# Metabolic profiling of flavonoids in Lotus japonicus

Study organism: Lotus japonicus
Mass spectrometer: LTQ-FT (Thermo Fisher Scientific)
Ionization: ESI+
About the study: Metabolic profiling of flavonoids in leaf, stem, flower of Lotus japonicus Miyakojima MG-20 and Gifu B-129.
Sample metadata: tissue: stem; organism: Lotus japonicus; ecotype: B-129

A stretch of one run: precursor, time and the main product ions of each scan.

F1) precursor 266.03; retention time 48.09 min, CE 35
[
249.14 = 100.0
]

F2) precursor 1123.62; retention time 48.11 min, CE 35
[
863.41 = 3.1
994.65 = 6.8
995.58 = 4.2
1037.66 = 3.1
1038.62 = 2.2
1065.65 = 100.0
1066.65 = 60.2
1067.62 = 19.3
1095.67 = 3.6
1105.65 = 27.1
1106.65 = 17.3
1107.74 = 5.2
]

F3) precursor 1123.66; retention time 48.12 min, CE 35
[
863.45 = 2.5
994.58 = 6.1
995.54 = 4.1
1037.64 = 3.2
1038.60 = 2.1
1065.66 = 100.0
1066.64 = 61.9
1067.74 = 19.2
1095.72 = 4.1
1096.63 = 2.2
1105.70 = 23.1
1106.67 = 16.0
1107.80 = 6.3
]

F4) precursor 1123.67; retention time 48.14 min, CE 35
[
863.49 = 2.6
994.63 = 7.2
995.59 = 3.8
1037.67 = 3.3
1038.62 = 2.6
1065.64 = 100.0
1066.64 = 56.0
1067.71 = 17.3
1095.60 = 3.2
1096.68 = 2.1
1105.68 = 21.7
1106.68 = 15.7
1107.75 = 5.2
]

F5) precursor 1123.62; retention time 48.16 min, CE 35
[
898.60 = 2.3
994.59 = 8.2
995.58 = 3.9
1037.71 = 3.2
1038.65 = 2.7
1065.63 = 100.0
1066.62 = 56.1
1067.61 = 18.3
1095.58 = 2.2
1105.67 = 24.8
1106.68 = 14.9
1107.73 = 4.9
]

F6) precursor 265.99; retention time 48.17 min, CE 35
[
249.01 = 100.0
]

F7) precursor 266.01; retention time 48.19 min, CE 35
[
249.07 = 100.0
]

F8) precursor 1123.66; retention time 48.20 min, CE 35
[
994.60 = 8.2
995.60 = 4.2
1037.61 = 3.1
1038.57 = 2.7
1065.68 = 100.0
1066.64 = 54.2
1067.65 = 18.4
1095.69 = 2.6
1096.84 = 2.2
1105.64 = 19.4
1106.66 = 13.9
1107.68 = 4.6
]

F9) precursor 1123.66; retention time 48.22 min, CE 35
[
994.66 = 6.5
995.66 = 4.4
996.68 = 2.9
1037.63 = 4.4
1038.60 = 3.5
1065.63 = 100.0
1066.60 = 63.6
1067.59 = 19.2
1095.59 = 2.5
1096.71 = 2.3
1105.63 = 25.8
1106.71 = 12.9
1107.73 = 5.3
]

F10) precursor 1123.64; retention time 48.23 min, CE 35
[
863.49 = 2.5
994.54 = 7.6
995.57 = 3.9
1037.58 = 3.1
1038.65 = 2.8
1065.61 = 100.0
1066.62 = 64.9
1067.73 = 17.6
1095.60 = 4.0
1105.60 = 22.7
1106.64 = 17.0
1107.66 = 5.6
]

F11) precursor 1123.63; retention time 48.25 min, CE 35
[
863.58 = 3.4
994.56 = 8.1
995.53 = 4.2
1037.58 = 2.4
1038.72 = 2.3
1065.65 = 100.0
1066.64 = 61.8
1067.70 = 20.6
1095.59 = 2.9
1105.65 = 24.0
1106.63 = 14.8
1107.76 = 5.8
]

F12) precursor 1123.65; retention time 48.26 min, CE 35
[
863.42 = 2.6
994.57 = 6.9
995.61 = 4.5
1037.71 = 3.5
1038.71 = 2.3
1065.68 = 100.0
1066.63 = 58.1
1067.68 = 19.2
1095.65 = 2.7
1105.67 = 22.2
1106.67 = 13.8
1107.75 = 5.3
]

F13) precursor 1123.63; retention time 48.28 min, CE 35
[
864.50 = 2.1
898.61 = 2.0
994.60 = 8.0
995.62 = 5.1
1037.56 = 2.7
1038.54 = 2.6
1065.58 = 100.0
1066.61 = 60.3
1067.61 = 17.5
1095.66 = 2.8
1096.60 = 2.2
1105.65 = 22.4
1106.67 = 13.0
1107.67 = 4.9
]

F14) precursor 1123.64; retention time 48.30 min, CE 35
[
863.50 = 2.8
994.62 = 7.4
995.65 = 4.4
1037.58 = 3.1
1038.54 = 3.0
1065.65 = 100.0
1066.61 = 61.4
1067.67 = 19.5
1095.82 = 2.3
1096.64 = 2.5
1105.61 = 25.4
1106.67 = 14.9
1107.71 = 5.4
]

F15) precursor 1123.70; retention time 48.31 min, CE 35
[
863.51 = 2.9
994.59 = 7.2
995.70 = 3.9
996.61 = 2.3
1037.60 = 3.1
1038.62 = 2.0
1065.63 = 100.0
1066.62 = 62.5
1067.63 = 20.7
1095.60 = 3.3
1096.67 = 2.1
1105.65 = 23.7
1106.67 = 15.0
1107.75 = 5.8
]

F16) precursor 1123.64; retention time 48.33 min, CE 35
[
863.47 = 2.7
864.48 = 2.2
994.54 = 6.0
995.58 = 5.0
1037.67 = 4.4
1038.71 = 2.2
1065.64 = 100.0
1066.62 = 69.6
1067.64 = 21.3
1095.68 = 4.6
1105.65 = 25.6
1106.69 = 15.2
1107.79 = 5.3
]

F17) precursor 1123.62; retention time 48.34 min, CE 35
[
863.49 = 2.0
898.53 = 2.0
994.59 = 7.9
995.63 = 4.8
1037.62 = 3.9
1038.68 = 2.9
1065.63 = 100.0
1066.65 = 59.0
1067.65 = 17.7
1095.66 = 3.7
1096.65 = 2.1
1105.66 = 22.9
1106.68 = 17.3
1107.80 = 5.0
]

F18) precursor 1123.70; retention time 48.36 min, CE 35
[
863.56 = 2.6
898.69 = 2.6
994.59 = 8.4
995.64 = 4.1
1037.63 = 4.0
1038.68 = 2.9
1065.66 = 100.0
1066.62 = 61.0
1067.71 = 20.3
1095.67 = 4.0
1096.61 = 2.2
1105.65 = 23.6
1106.66 = 15.1
1107.76 = 5.2
]

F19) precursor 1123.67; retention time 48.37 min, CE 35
[
863.41 = 2.6
994.55 = 7.2
995.58 = 5.1
1037.64 = 4.1
1038.65 = 2.1
1065.57 = 100.0
1066.60 = 64.4
1067.59 = 20.9
1095.58 = 3.7
1096.63 = 2.9
1105.58 = 24.2
1106.58 = 15.5
1107.71 = 6.1
]

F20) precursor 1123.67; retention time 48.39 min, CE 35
[
863.51 = 2.0
898.59 = 2.0
994.58 = 8.1
995.54 = 4.7
1037.63 = 3.5
1038.65 = 2.2
1065.65 = 100.0
1066.62 = 59.5
1067.71 = 18.0
1095.63 = 2.6
1096.59 = 2.2
1105.64 = 23.6
1106.61 = 16.4
1107.65 = 4.4
]

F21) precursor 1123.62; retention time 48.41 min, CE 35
[
863.57 = 2.7
994.54 = 7.0
995.56 = 4.2
1037.57 = 3.9
1038.67 = 2.4
1065.64 = 100.0
1066.63 = 60.7
1067.58 = 17.7
1096.64 = 2.2
1105.65 = 24.1
1106.65 = 14.7
1107.78 = 5.2
]

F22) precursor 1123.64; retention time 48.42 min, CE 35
[
863.43 = 2.4
994.57 = 8.0
995.72 = 3.2
1037.58 = 3.2
1038.57 = 2.8
1065.64 = 100.0
1066.63 = 58.3
1067.74 = 17.6
1095.66 = 4.2
1096.73 = 2.1
1105.67 = 21.9
1106.65 = 14.8
1107.63 = 4.3
]

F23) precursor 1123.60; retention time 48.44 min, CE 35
[
863.42 = 2.5
994.56 = 6.9
995.56 = 5.3
996.55 = 2.4
1037.66 = 3.0
1065.60 = 100.0
1066.60 = 61.6
1067.63 = 19.2
1095.68 = 4.2
1096.72 = 3.2
1105.62 = 22.1
1106.61 = 13.3
1107.63 = 4.4
]

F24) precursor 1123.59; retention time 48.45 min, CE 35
[
863.46 = 2.4
994.56 = 6.9
995.54 = 3.0
1037.67 = 3.4
1038.64 = 2.1
1065.64 = 100.0
1066.66 = 61.5
1067.66 = 16.0
1095.60 = 4.1
1105.63 = 24.7
1106.64 = 14.3
1107.71 = 4.6
]

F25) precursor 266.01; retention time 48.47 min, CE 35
[
249.04 = 100.0
]

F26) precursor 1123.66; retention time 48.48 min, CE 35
[
863.29 = 2.3
864.44 = 2.1
994.56 = 6.9
995.61 = 4.5
1037.69 = 3.7
1038.61 = 2.4
1065.64 = 100.0
1066.63 = 60.1
1067.60 = 17.9
1095.71 = 4.2
1096.75 = 2.1
1105.69 = 23.8
1106.70 = 16.0
1107.75 = 4.0
]

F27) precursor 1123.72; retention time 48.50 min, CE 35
[
948.58 = 2.1
994.60 = 8.2
995.63 = 4.0
1037.59 = 2.7
1038.61 = 2.6
1065.62 = 100.0
1066.63 = 57.5
1067.61 = 17.2
1095.58 = 4.5
1096.66 = 2.0
1105.68 = 22.3
1106.68 = 14.5
1107.78 = 6.7
]

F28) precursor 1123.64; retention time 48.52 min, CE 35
[
863.42 = 3.0
994.54 = 6.5
995.57 = 4.5
1037.63 = 2.7
1038.60 = 2.4
1065.62 = 100.0
1066.67 = 60.7
1067.62 = 18.1
1095.62 = 4.0
1105.65 = 21.9
1106.63 = 17.3
1107.76 = 4.9
]

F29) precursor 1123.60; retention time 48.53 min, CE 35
[
863.41 = 2.6
994.61 = 8.4
995.62 = 4.3
1037.62 = 3.6
1065.58 = 100.0
1066.62 = 62.0
1067.64 = 17.1
1095.56 = 3.3
1096.66 = 2.7
1105.60 = 23.3
1106.63 = 14.1
1107.70 = 3.7
]

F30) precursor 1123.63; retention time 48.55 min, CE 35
[
863.44 = 2.5
898.67 = 2.4
994.60 = 6.5
995.63 = 4.4
1037.58 = 3.3
1038.54 = 3.2
1065.68 = 100.0
1066.61 = 59.7
1067.64 = 19.7
1095.60 = 3.7
1105.66 = 24.4
1106.66 = 14.3
1107.79 = 3.9
]

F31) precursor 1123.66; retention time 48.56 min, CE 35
[
863.41 = 2.6
898.50 = 2.4
994.50 = 5.2
995.65 = 4.4
1037.60 = 3.4
1065.55 = 100.0
1066.61 = 64.6
1067.57 = 17.6
1095.60 = 2.9
1105.58 = 22.1
1106.65 = 15.3
1107.73 = 2.9
]

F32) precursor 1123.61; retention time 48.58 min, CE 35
[
994.56 = 7.4
995.54 = 3.9
1037.63 = 4.1
1038.70 = 2.4
1065.65 = 100.0
1066.66 = 63.5
1067.72 = 19.0
1095.68 = 3.2
1096.68 = 2.6
1105.67 = 23.9
1106.63 = 14.0
1107.76 = 5.5
]

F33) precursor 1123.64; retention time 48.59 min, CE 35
[
863.56 = 2.4
994.52 = 7.2
995.58 = 3.3
1037.66 = 3.4
1038.65 = 2.2
1065.58 = 100.0
1066.64 = 60.1
1067.66 = 15.3
1095.52 = 4.0
1105.65 = 23.4
1106.67 = 16.1
1107.61 = 6.2
]

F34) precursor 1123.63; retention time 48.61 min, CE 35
[
948.60 = 2.1
994.60 = 9.6
995.59 = 4.7
1037.59 = 4.1
1038.66 = 2.6
1065.63 = 100.0
1066.67 = 61.5
1067.67 = 17.6
1095.67 = 3.2
1096.66 = 2.3
1105.68 = 26.1
1106.65 = 15.6
1107.72 = 4.9
]

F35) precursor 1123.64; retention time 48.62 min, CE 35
[
863.57 = 2.3
994.61 = 7.7
995.62 = 4.7
1037.62 = 4.2
1038.66 = 2.3
1065.61 = 100.0
1066.64 = 57.8
1067.65 = 18.6
1095.68 = 4.6
1105.68 = 23.7
1106.66 = 15.9
1107.60 = 5.3
]

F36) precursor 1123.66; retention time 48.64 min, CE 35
[
863.41 = 3.2
994.61 = 5.6
995.50 = 3.0
996.52 = 2.1
1037.55 = 3.7
1038.56 = 2.7
1061.61 = 2.2
1065.63 = 100.0
1066.62 = 60.2
1067.70 = 22.1
1095.60 = 4.0
1105.62 = 25.1
1106.65 = 13.2
1107.70 = 5.3
]

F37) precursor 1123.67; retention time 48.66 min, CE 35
[
863.43 = 2.1
994.59 = 7.3
995.60 = 4.6
1037.64 = 3.8
1038.68 = 2.4
1065.63 = 100.0
1066.64 = 60.8
1067.70 = 19.0
1095.55 = 2.3
1096.54 = 2.2
1105.65 = 24.4
1106.65 = 15.6
1107.69 = 5.3
]

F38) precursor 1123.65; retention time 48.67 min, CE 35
[
863.44 = 2.3
898.49 = 2.2
994.60 = 7.0
995.62 = 4.3
1037.65 = 2.8
1065.61 = 100.0
1066.64 = 55.8
1067.62 = 18.0
1095.52 = 2.9
1105.62 = 21.1
1106.62 = 14.3
1107.72 = 4.5
]

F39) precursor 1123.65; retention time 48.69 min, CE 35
[
863.31 = 2.3
994.55 = 8.4
995.61 = 5.1
1037.54 = 4.3
1038.56 = 2.1
1065.64 = 100.0
1066.64 = 66.7
1067.65 = 20.5
1095.65 = 3.3
1096.78 = 2.5
1105.69 = 25.6
1106.69 = 16.5
1107.79 = 7.6
]

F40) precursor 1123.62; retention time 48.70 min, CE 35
[
994.65 = 9.3
995.72 = 3.0
1037.58 = 4.0
1038.51 = 3.0
1065.63 = 100.0
1066.65 = 62.7
1067.68 = 20.1
1095.66 = 3.3
1105.67 = 21.7
1106.65 = 16.1
1107.70 = 4.2
]

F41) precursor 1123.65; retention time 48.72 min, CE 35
[
863.44 = 2.4
898.63 = 2.0
994.65 = 8.1
995.63 = 4.9
1037.61 = 3.4
1038.67 = 2.3
1065.65 = 100.0
1066.64 = 63.0
1067.69 = 18.6
1095.68 = 3.4
1096.73 = 2.6
1105.67 = 25.4
1106.63 = 14.5
1107.62 = 4.8
]

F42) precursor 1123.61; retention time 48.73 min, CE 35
[
863.40 = 2.3
898.55 = 2.5
994.53 = 6.6
995.55 = 3.5
1037.72 = 3.5
1038.69 = 2.6
1065.63 = 100.0
1066.64 = 58.0
1067.63 = 21.8
1095.67 = 4.7
1105.70 = 25.6
1106.72 = 14.5
1107.75 = 4.3
]

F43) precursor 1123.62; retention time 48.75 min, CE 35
[
863.42 = 2.3
994.56 = 7.3
995.65 = 5.3
1038.68 = 2.1
1065.63 = 100.0
1066.66 = 59.8
1067.60 = 19.7
1095.66 = 3.3
1105.67 = 22.4
1106.69 = 13.3
1107.78 = 4.6
]

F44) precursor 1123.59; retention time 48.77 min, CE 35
[
863.54 = 2.5
898.54 = 2.1
994.59 = 7.0
995.67 = 4.9
1037.65 = 3.2
1038.77 = 2.3
1065.60 = 100.0
1066.64 = 63.5
1067.79 = 17.3
1095.71 = 3.2
1105.64 = 25.1
1106.66 = 13.6
1107.80 = 4.5
]

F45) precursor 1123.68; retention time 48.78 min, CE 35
[
994.61 = 7.1
995.61 = 3.6
1037.57 = 4.4
1038.58 = 2.7
1065.58 = 100.0
1066.63 = 63.8
1067.73 = 20.4
1095.67 = 2.1
1096.64 = 2.2
1105.67 = 25.2
1106.62 = 15.0
1107.62 = 5.5
]

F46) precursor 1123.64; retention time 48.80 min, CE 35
[
863.48 = 3.0
994.62 = 7.6
995.60 = 4.7
1037.56 = 3.7
1038.69 = 2.4
1065.58 = 100.0
1066.59 = 57.7
1067.75 = 18.8
1095.60 = 4.0
1096.53 = 2.4
1105.62 = 25.3
1106.65 = 16.9
1107.72 = 6.9
]

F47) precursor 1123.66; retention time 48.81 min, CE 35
[
863.39 = 2.6
994.55 = 8.1
995.54 = 4.2
1037.63 = 2.2
1038.57 = 3.2
1065.60 = 100.0
1066.65 = 59.0
1067.62 = 19.3
1095.62 = 4.0
1096.66 = 2.3
1105.66 = 25.3
1106.66 = 16.2
1107.71 = 4.5
]

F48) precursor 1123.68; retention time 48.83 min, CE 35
[
863.44 = 2.6
948.61 = 2.3
994.58 = 6.1
995.55 = 3.5
1037.66 = 4.1
1065.61 = 100.0
1066.63 = 60.2
1067.74 = 19.2
1095.46 = 3.2
1105.64 = 22.4
1106.70 = 16.1
1107.79 = 6.0
]

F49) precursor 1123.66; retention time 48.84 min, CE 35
[
863.37 = 2.6
898.58 = 2.1
994.56 = 7.0
995.63 = 4.3
1037.63 = 2.6
1038.62 = 2.5
1065.65 = 100.0
1066.65 = 60.6
1067.61 = 15.5
1095.68 = 2.8
1105.66 = 23.6
1106.70 = 16.7
1107.71 = 4.7
]

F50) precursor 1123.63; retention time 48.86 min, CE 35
[
863.46 = 2.3
994.68 = 6.5
995.57 = 3.0
1037.51 = 2.9
1038.63 = 3.1
1065.58 = 100.0
1066.62 = 60.1
1067.72 = 18.1
1095.60 = 3.8
1096.74 = 2.5
1105.59 = 19.5
1106.67 = 13.7
1107.73 = 4.3
]

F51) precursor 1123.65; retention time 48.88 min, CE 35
[
863.52 = 2.6
994.56 = 8.6
995.60 = 4.4
996.57 = 2.3
1037.58 = 4.0
1038.61 = 3.7
1065.61 = 100.0
1066.60 = 68.5
1067.61 = 22.1
1095.61 = 4.1
1105.68 = 23.9
1106.66 = 16.7
1107.73 = 6.0
]

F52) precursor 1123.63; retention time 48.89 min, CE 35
[
863.43 = 2.3
994.68 = 6.8
995.68 = 3.9
1037.62 = 3.1
1038.52 = 2.8
1065.65 = 100.0
1066.61 = 61.8
1067.61 = 18.8
1095.66 = 3.1
1105.68 = 24.1
1106.64 = 15.1
1107.64 = 5.6
]

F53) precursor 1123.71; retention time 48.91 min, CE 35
[
863.22 = 2.4
994.56 = 6.3
995.54 = 3.7
1037.66 = 3.3
1038.64 = 2.4
1065.65 = 100.0
1066.61 = 59.8
1067.71 = 18.3
1095.64 = 4.0
1096.67 = 2.3
1105.64 = 23.1
1106.64 = 13.7
1107.72 = 4.9
]

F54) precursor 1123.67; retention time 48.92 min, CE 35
[
863.47 = 2.7
994.62 = 6.8
995.58 = 4.3
1037.53 = 2.4
1038.57 = 2.6
1065.62 = 100.0
1066.61 = 60.6
1067.66 = 21.7
1095.62 = 4.4
1096.63 = 2.1
1105.67 = 24.7
1106.63 = 15.6
1107.74 = 4.8
]

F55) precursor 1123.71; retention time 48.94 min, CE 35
[
898.58 = 2.2
994.57 = 6.2
995.59 = 6.3
996.75 = 2.1
1037.68 = 3.5
1065.62 = 100.0
1066.62 = 59.6
1067.72 = 21.3
1095.73 = 2.8
1096.69 = 2.5
1105.61 = 22.9
1106.66 = 15.0
1107.72 = 6.2
]

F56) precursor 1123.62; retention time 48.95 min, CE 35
[
863.62 = 2.6
994.57 = 5.3
995.74 = 3.5
1037.71 = 4.3
1038.66 = 2.4
1065.63 = 100.0
1066.66 = 54.9
1067.71 = 18.8
1095.64 = 4.1
1096.79 = 3.2
1105.67 = 21.3
1106.65 = 15.3
1107.73 = 7.0
]

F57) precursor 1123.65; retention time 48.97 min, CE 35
[
863.46 = 2.9
994.52 = 8.3
995.56 = 4.3
1037.66 = 3.3
1065.60 = 100.0
1066.65 = 60.9
1067.64 = 20.3
1095.60 = 4.2
1105.65 = 24.8
1106.66 = 16.2
1107.78 = 5.4
]

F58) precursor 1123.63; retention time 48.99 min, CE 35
[
863.41 = 2.6
994.64 = 6.3
995.45 = 4.0
1037.60 = 2.8
1038.65 = 2.3
1065.62 = 100.0
1066.65 = 50.8
1067.62 = 18.6
1095.61 = 2.4
1105.64 = 22.6
1106.68 = 17.2
1107.78 = 4.5
]

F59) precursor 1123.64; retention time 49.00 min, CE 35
[
863.36 = 2.7
994.61 = 9.4
995.62 = 4.7
1037.54 = 2.6
1038.58 = 2.4
1065.62 = 100.0
1066.61 = 65.7
1067.73 = 17.9
1095.69 = 2.8
1096.65 = 2.3
1105.62 = 21.0
1106.62 = 17.1
1107.75 = 5.0
]

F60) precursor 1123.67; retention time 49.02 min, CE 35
[
863.46 = 2.4
898.64 = 2.1
994.57 = 7.1
995.60 = 4.1
996.53 = 2.1
1037.64 = 4.6
1038.63 = 2.7
1065.62 = 100.0
1066.60 = 55.3
1067.73 = 17.7
1095.66 = 3.9
1096.62 = 2.2
1105.65 = 21.7
1106.60 = 15.3
1107.62 = 5.2
]
